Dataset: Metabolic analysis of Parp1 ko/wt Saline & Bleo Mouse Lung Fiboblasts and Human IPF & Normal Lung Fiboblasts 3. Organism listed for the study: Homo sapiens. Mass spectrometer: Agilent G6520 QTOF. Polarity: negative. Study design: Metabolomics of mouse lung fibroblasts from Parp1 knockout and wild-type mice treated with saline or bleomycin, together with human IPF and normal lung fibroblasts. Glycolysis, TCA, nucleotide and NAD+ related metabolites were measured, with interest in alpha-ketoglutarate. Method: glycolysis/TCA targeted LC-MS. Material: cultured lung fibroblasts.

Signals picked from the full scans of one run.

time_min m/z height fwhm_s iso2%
30.79 357.933 6.9e2 19 -
30.79 593.979 5.9e2 18 -
30.81 121.032 1.0e3 46 -
30.83 968.997 6.2e2 31 -
30.83 423.090 5.8e2 17 -
30.84 248.043 1.5e3 36 -
30.84 325.017 8.4e2 16 -
30.84 757.979 7.7e2 91 -
30.89 329.092 5.9e2 15 -
30.91 263.053 1.3e3 13 -
30.91 116.971 1.1e3 96 -
30.93 994.030 5.6e2 18 -
30.94 194.905 1.5e3 105 -
30.94 293.175 9.1e2 15 -
30.94 279.233 6.1e2 7 -
30.94 288.913 6.1e2 6 -
30.96 347.008 7.8e2 9 -
30.96 884.009 6.7e2 159 -
30.96 723.488 6.2e2 22 -
30.96 250.034 5.8e2 6 -
31.01 340.995 5.8e2 8 -
31.03 269.245 7.9e2 19 -
31.04 199.168 6.8e2 51 -
31.04 152.930 6.0e2 10 -
31.06 299.001 1.2e3 51 -
31.06 174.954 8.0e2 22 -
31.08 209.069 7.5e2 13 -
31.08 271.085 6.7e2 23 -
31.08 357.929 6.0e2 12 -
31.09 176.986 8.6e2 21 -
31.09 994.020 7.5e2 18 -
31.09 1046.006 7.4e2 226 -
31.09 417.073 7.3e2 26 -
31.09 286.103 6.4e2 11 -
31.09 181.001 5.8e2 7 -
31.11 347.006 5.8e2 8 -
31.14 263.050 1.3e3 17 -
31.14 209.935 8.4e2 16 -
31.14 999.015 8.2e2 31 -
31.14 279.230 6.7e2 27 -
31.16 174.990 1.0e3 12 -
31.16 293.177 8.2e2 49 -
31.19 173.955 6.8e2 8 -
31.21 305.018 9.9e2 13 -
31.21 130.086 8.5e2 39 -
31.21 984.979 6.8e2 11 -
31.21 183.004 6.6e2 21 -
31.21 1036.062 6.6e2 23 -
31.23 724.486 7.5e2 74 -
31.23 325.184 6.2e2 23 -
31.24 249.974 7.0e2 20 -
31.24 265.149 6.4e2 24 -
31.24 316.062 5.9e2 20 -
31.24 288.909 5.7e2 31 -
31.26 248.046 1.4e3 11 -
31.26 253.216 1.3e3 150 -
31.26 271.156 7.6e2 44 -
31.28 725.514 5.9e2 13 -
31.29 325.014 8.4e2 14 -
31.31 311.169 1.4e3 84 -
31.31 269.241 6.5e2 7 -
31.31 195.028 5.7e2 6 -
31.31 225.082 5.7e2 8 -
31.34 693.966 8.9e2 12 -
31.34 171.100 7.9e2 18 -
31.34 724.984 5.8e2 12 -
31.38 286.910 1.2e3 108 -
31.38 234.922 5.6e2 11 -
31.41 250.039 8.3e2 30 -
31.41 176.989 8.3e2 27 -
31.41 262.061 8.0e2 40 -
31.41 151.052 7.2e2 33 -
31.43 263.053 1.3e3 37 -
31.43 1007.999 9.9e2 64 -
31.43 978.977 9.4e2 54 -
31.43 121.033 9.3e2 14 -
31.43 177.037 7.6e2 4 -
31.43 225.079 5.8e2 23 -
31.44 274.050 1.1e3 12 -
31.44 288.906 8.3e2 6 -
31.44 152.932 5.9e2 8 -
31.46 423.086 5.7e2 7 -
31.46 113.020 5.6e2 19 -
31.48 345.087 8.3e2 19 -
31.49 284.267 1.3e3 77 -
31.49 357.931 6.5e2 25 -
31.49 116.072 5.9e2 22 -
31.51 435.083 8.4e2 36 -
31.51 209.070 7.2e2 8 -
31.53 417.069 7.2e2 26 -
31.53 325.016 6.9e2 9 -
31.53 828.989 6.6e2 26 -
31.53 223.021 6.0e2 5 -
31.56 121.035 9.3e2 9 -
31.56 150.934 8.4e2 63 -
31.56 173.960 5.8e2 14 -
31.58 174.992 8.3e2 8 -
31.58 968.993 5.6e2 8 -
31.66 999.012 7.3e2 7 -
31.66 171.101 7.1e2 16 -
31.69 208.071 1.5e3 193 -
31.69 176.988 8.1e2 6 -
31.71 286.102 6.0e2 13 -
31.71 277.047 5.8e2 40 -
31.73 136.891 1.2e3 96 -
31.73 603.956 8.4e2 41 -
31.73 209.067 8.0e2 27 -
31.74 143.107 1.5e3 182 -
31.74 316.062 8.9e2 46 -
31.74 593.978 7.8e2 43 -
31.74 325.014 7.7e2 16 -
31.74 725.502 7.3e2 19 -
31.76 183.004 6.8e2 27 -
31.78 271.155 6.6e2 16 -
31.81 177.040 7.8e2 22 -
31.83 305.020 1.1e3 17 -
31.83 269.247 6.6e2 8 -
31.83 380.994 6.1e2 8 -
31.83 288.905 5.9e2 9 -
31.83 968.991 5.7e2 12 -
31.84 130.089 7.2e2 6 -
31.84 724.483 6.0e2 28 -
31.88 136.891 1.3e3 37 -
31.88 171.101 7.0e2 42 -
31.89 274.049 1.0e3 11 -
31.91 136.933 7.5e2 38 -
31.91 152.934 6.5e2 20 -
31.93 151.052 8.2e2 24 -
31.93 116.071 8.1e2 27 -
31.93 757.979 7.2e2 46 -
31.93 265.145 5.9e2 7 -
31.93 340.998 5.9e2 10 -
31.94 130.085 7.5e2 15 -
31.94 288.910 7.3e2 15 -
31.94 884.010 6.4e2 18 -
31.96 263.055 1.1e3 9 -
31.96 225.079 7.0e2 26 -
31.98 299.002 9.2e2 25 -
31.98 725.503 7.1e2 29 -
31.99 1008.003 1.2e3 21 -
31.99 423.090 8.1e2 15 -
31.99 223.019 7.1e2 40 -
31.99 279.231 6.1e2 31 -
31.99 339.025 6.1e2 13 -
31.99 1005.009 5.8e2 60 -
31.99 603.964 5.8e2 12 -
32.01 897.018 8.0e2 78 -
32.01 174.956 7.0e2 23 -
32.01 262.061 6.5e2 13 -
32.01 195.030 5.8e2 9 -
32.03 281.249 1.5e3 49 -
32.03 999.014 7.6e2 70 -
32.03 183.005 6.3e2 18 -
32.04 293.177 9.0e2 73 -
32.06 177.040 8.8e2 33 -
32.06 984.994 5.8e2 25 -
32.08 248.042 1.3e3 15 -
32.08 209.933 6.4e2 27 -
32.09 250.038 7.7e2 29 -
32.11 417.075 6.8e2 21 -
32.13 969.001 6.6e2 28 -
32.13 883.999 6.5e2 14 -
32.14 199.169 6.3e2 10 -
32.18 723.478 6.9e2 10 -
32.19 121.034 9.5e2 28 -
32.19 209.069 8.1e2 28 -
32.21 174.989 1.0e3 10 -
32.21 796.023 8.8e2 52 -
32.21 271.084 6.3e2 23 -
32.21 211.063 5.7e2 29 -
32.23 284.269 1.3e3 7 -
32.23 897.023 6.6e2 15 -
32.24 129.091 8.8e2 96 -
32.26 339.033 5.6e2 12 -
32.28 174.992 7.9e2 9 -
32.28 724.475 7.6e2 7 -
32.29 884.010 6.3e2 21 -
32.31 225.078 5.8e2 39 -
32.33 312.907 8.2e2 61 -
32.33 187.096 5.7e2 18 -
32.34 305.020 7.8e2 6 -
32.34 305.246 5.9e2 34 -
32.34 186.973 5.8e2 8 -
32.34 262.058 5.6e2 11 -
32.36 116.971 1.2e3 19 -
32.36 194.908 9.6e2 5 -
32.36 130.087 8.4e2 17 -
32.36 994.028 6.4e2 169 -
32.36 593.973 6.3e2 8 -
32.38 271.087 7.9e2 22 -
32.39 347.010 7.6e2 63 -
32.39 298.999 7.3e2 12 -
32.39 92.927 6.0e2 22 -
32.39 249.971 5.7e2 9 -
32.41 258.920 1.4e3 114 -
32.41 723.479 6.1e2 9 -
32.43 357.930 7.0e2 17 -
32.43 136.935 7.0e2 19 -
32.44 248.042 1.5e3 69 -
32.44 796.025 6.1e2 7 -
